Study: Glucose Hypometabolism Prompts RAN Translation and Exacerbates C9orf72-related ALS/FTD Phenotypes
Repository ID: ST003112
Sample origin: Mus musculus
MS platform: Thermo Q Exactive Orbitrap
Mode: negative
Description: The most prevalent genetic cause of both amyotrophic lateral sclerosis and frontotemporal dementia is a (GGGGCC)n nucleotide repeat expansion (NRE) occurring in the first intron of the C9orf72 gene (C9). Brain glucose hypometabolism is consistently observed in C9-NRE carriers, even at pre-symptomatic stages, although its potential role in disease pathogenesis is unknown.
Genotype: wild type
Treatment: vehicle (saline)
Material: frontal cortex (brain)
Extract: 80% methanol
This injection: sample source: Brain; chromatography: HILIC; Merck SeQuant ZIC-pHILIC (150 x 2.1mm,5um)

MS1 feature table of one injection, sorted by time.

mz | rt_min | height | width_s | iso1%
181.050 | 7.08 | 4.8e4 | 13 | -
425.062 | 7.08 | 4.2e4 | 15 | -
579.117 | 7.08 | 4.1e4 | 12 | -
266.960 | 7.08 | 4.1e4 | 6 | -
689.199 | 7.08 | 3.2e4 | 7 | -
325.032 | 7.08 | 3.1e4 | 15 | -
92.975 | 7.08 | 2.5e4 | 116 | -
322.077 | 7.10 | 3.6e5 | 15 | 11
180.033 | 7.10 | 2.0e5 | 16 | -
218.094 | 7.10 | 7.5e4 | 9 | -
243.134 | 7.10 | 4.7e4 | 11 | -
218.186 | 7.10 | 3.4e4 | 10 | -
418.115 | 7.10 | 3.3e4 | 13 | -
284.992 | 7.10 | 2.9e4 | 11 | -
125.047 | 7.10 | 2.6e4 | 143 | -
281.114 | 7.10 | 2.5e4 | 13 | -
721.141 | 7.10 | 2.3e4 | 12 | -
303.050 | 7.13 | 3.5e5 | 13 | 12
116.928 | 7.13 | 1.1e5 | 23 | -
146.082 | 7.13 | 9.2e4 | 13 | -
191.067 | 7.13 | 6.9e4 | 11 | -
112.971 | 7.13 | 6.7e4 | 10 | -
441.089 | 7.13 | 6.2e4 | 15 | -
543.139 | 7.13 | 4.8e4 | 13 | -
481.141 | 7.13 | 4.2e4 | 11 | -
351.055 | 7.13 | 3.7e4 | 9 | -
459.100 | 7.13 | 3.3e4 | 16 | -
503.123 | 7.13 | 3.1e4 | 9 | -
293.069 | 7.13 | 2.8e4 | 13 | -
371.058 | 7.13 | 2.7e4 | 15 | -
425.111 | 7.15 | 7.3e4 | 10 | -
289.055 | 7.15 | 6.4e4 | 10 | -
467.085 | 7.15 | 5.8e4 | 12 | -
244.099 | 7.15 | 5.5e4 | 15 | -
167.002 | 7.15 | 5.3e4 | 10 | -
421.120 | 7.15 | 4.4e4 | 10 | -
449.024 | 7.15 | 3.9e4 | 13 | -
130.082 | 7.15 | 3.0e4 | 12 | -
212.090 | 7.15 | 2.4e4 | 7 | -
460.204 | 7.15 | 2.2e4 | 9 | -
170.997 | 7.17 | 1.4e5 | 94 | -
124.007 | 7.17 | 6.4e4 | 15 | -
148.073 | 7.17 | 6.4e4 | 11 | -
137.986 | 7.17 | 5.9e4 | 102 | -
293.997 | 7.17 | 5.8e4 | 11 | -
262.152 | 7.17 | 5.8e4 | 7 | -
188.056 | 7.17 | 5.2e4 | 13 | -
245.033 | 7.17 | 3.8e4 | 12 | -
119.030 | 7.17 | 3.3e4 | 25 | -
141.022 | 7.17 | 3.3e4 | 34 | -
413.057 | 7.17 | 3.0e4 | 17 | -
513.082 | 7.17 | 2.7e4 | 23 | -
170.082 | 7.17 | 2.4e4 | 51 | -
310.129 | 7.17 | 2.3e4 | 16 | -
192.075 | 7.19 | 2.2e5 | 11 | -
169.031 | 7.19 | 2.1e5 | 10 | -
294.993 | 7.19 | 2.0e5 | 23 | -
201.088 | 7.19 | 1.6e5 | 9 | -
221.030 | 7.19 | 1.2e5 | 11 | -
203.103 | 7.19 | 9.5e4 | 10 | -
253.019 | 7.19 | 5.4e4 | 10 | -
132.868 | 7.19 | 4.5e4 | 15 | -
138.987 | 7.19 | 4.1e4 | 96 | -
184.061 | 7.19 | 3.7e4 | 85 | -
160.007 | 7.19 | 3.7e4 | 11 | -
112.015 | 7.19 | 3.3e4 | 150 | -
227.092 | 7.19 | 3.1e4 | 23 | -
303.036 | 7.19 | 2.9e4 | 10 | -
235.031 | 7.19 | 2.6e4 | 10 | -
127.997 | 7.19 | 2.3e4 | 106 | -
301.163 | 7.19 | 2.3e4 | 6 | -
194.053 | 7.21 | 1.3e5 | 11 | -
161.009 | 7.21 | 1.1e5 | 42 | -
144.030 | 7.21 | 1.0e5 | 34 | -
139.007 | 7.21 | 7.3e4 | 17 | -
132.054 | 7.21 | 6.2e4 | 12 | -
125.900 | 7.21 | 5.5e4 | 28 | -
728.151 | 7.21 | 5.2e4 | 12 | -
326.081 | 7.21 | 4.1e4 | 11 | -
119.039 | 7.21 | 4.0e4 | 141 | -
175.047 | 7.21 | 3.8e4 | 12 | -
344.146 | 7.21 | 3.8e4 | 12 | -
193.057 | 7.21 | 3.5e4 | 9 | -
100.985 | 7.21 | 3.3e4 | 14 | -
140.072 | 7.21 | 3.0e4 | 52 | -
292.126 | 7.23 | 3.0e5 | 9 | -
201.025 | 7.23 | 2.2e5 | 99 | -
305.073 | 7.23 | 1.3e5 | 14 | 23
124.001 | 7.23 | 8.1e4 | 15 | -
235.042 | 7.23 | 5.7e4 | 14 | -
351.104 | 7.23 | 5.0e4 | 9 | -
177.063 | 7.23 | 4.1e4 | 11 | -
263.122 | 7.23 | 4.1e4 | 10 | -
145.062 | 7.23 | 2.7e4 | 48 | -
154.062 | 7.23 | 2.5e4 | 12 | -
295.063 | 7.23 | 2.4e4 | 10 | -
352.088 | 7.25 | 3.4e5 | 10 | 16
334.078 | 7.25 | 2.0e5 | 9 | 14
181.009 | 7.25 | 8.5e4 | 17 | -
100.004 | 7.25 | 8.4e4 | 103 | -
